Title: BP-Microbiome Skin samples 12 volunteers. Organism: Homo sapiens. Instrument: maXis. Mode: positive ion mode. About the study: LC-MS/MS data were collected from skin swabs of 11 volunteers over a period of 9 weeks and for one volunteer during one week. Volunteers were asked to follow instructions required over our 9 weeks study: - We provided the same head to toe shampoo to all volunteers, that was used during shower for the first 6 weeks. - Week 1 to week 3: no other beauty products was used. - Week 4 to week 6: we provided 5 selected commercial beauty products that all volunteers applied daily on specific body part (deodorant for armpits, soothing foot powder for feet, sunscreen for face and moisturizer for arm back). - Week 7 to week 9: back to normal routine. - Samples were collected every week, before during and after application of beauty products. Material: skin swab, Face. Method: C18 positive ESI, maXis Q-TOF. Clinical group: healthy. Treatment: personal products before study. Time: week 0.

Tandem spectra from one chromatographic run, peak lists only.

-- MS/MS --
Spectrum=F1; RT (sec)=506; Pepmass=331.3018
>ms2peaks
- (331.2979,999)
- (131.0896,656)
- (289.1848,511)
- (143.0866,496)
- (95.0141,488)
- (313.2897,480)
- (119.0825,465)
- (329.1913,458)
- (99.0683,435)
- (279.1585,435)

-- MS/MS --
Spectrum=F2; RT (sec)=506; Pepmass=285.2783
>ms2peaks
- (275.0189,999)
- (189.1003,937)
- (80.9461,921)
- (192.8805,858)
- (177.1257,843)
- (216.9184,796)
- (233.2325,749)
- (238.0478,749)
- (173.1479,733)
- (171.1448,687)

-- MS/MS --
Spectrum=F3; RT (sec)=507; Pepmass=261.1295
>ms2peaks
- (261.1281,999)
- (230.8914,299)
- (172.0900,256)
- (200.1283,251)
- (179.9811,236)
- (186.1050,198)
- (244.8774,179)
- (242.8812,169)

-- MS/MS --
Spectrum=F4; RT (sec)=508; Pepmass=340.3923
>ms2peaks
- (340.3910,999)
- (140.0647,335)
- (100.9170,330)
- (338.2078,315)
- (301.1411,295)
- (111.0884,256)
- (297.1458,256)
- (241.2173,231)
- (167.0038,202)
- (276.2828,187)

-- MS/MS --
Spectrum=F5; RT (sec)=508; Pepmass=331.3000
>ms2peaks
- (271.0702,999)
- (252.0625,983)
- (313.2849,952)
- (296.2862,936)
- (331.3027,936)
- (132.9923,919)
- (329.1979,904)
- (329.2503,904)
- (271.2437,777)
- (271.1193,730)

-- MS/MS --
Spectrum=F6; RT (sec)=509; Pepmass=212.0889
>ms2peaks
- (212.0850,999)
- (195.1176,687)
- (131.0940,606)
- (107.0710,482)
- (130.0854,401)
- (153.0623,366)
- (198.1057,357)
- (198.2401,294)

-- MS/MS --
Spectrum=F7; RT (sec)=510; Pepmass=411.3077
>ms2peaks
- (411.3071,999)
- (366.9402,414)
- (241.0938,382)
- (115.1093,331)
- (297.1423,318)
- (172.0926,299)
- (396.4202,299)
- (374.2265,280)
- (158.9943,267)
- (326.1503,255)

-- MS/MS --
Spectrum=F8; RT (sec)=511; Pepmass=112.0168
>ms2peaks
- (109.0183,999)
- (97.0106,537)
- (88.9976,512)
- (98.0047,512)
- (99.9110,495)
- (100.0081,471)
- (101.0049,371)
- (106.0061,99)

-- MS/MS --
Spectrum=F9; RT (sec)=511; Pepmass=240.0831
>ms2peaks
- (172.0970,999)
- (240.0851,628)
- (158.0812,380)
- (127.9201,319)
- (85.0992,240)
- (176.9828,218)
- (158.9819,205)
- (152.1170,201)
- (153.1633,201)
- (163.0837,188)

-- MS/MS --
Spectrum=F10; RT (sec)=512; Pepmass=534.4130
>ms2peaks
- (377.2091,999)
- (403.1967,961)
- (199.1313,860)
- (335.2676,797)
- (396.2146,746)
- (337.9958,734)
- (514.3376,721)
- (328.1424,708)
- (331.1598,696)
- (406.2130,696)

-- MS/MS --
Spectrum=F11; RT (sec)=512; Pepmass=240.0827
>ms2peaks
- (172.0960,999)
- (240.0820,742)
- (133.0887,506)
- (194.0750,368)
- (171.0147,326)
- (221.1933,326)
- (87.0431,250)
- (223.1400,243)
- (186.2163,201)
- (158.0783,111)

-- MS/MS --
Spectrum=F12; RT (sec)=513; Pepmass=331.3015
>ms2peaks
- (331.3011,999)
- (120.0868,382)
- (271.2504,376)
- (329.2633,365)
- (149.0579,342)
- (228.9833,337)
- (249.2332,337)
- (82.0246,303)
- (315.2076,298)
- (80.9479,292)
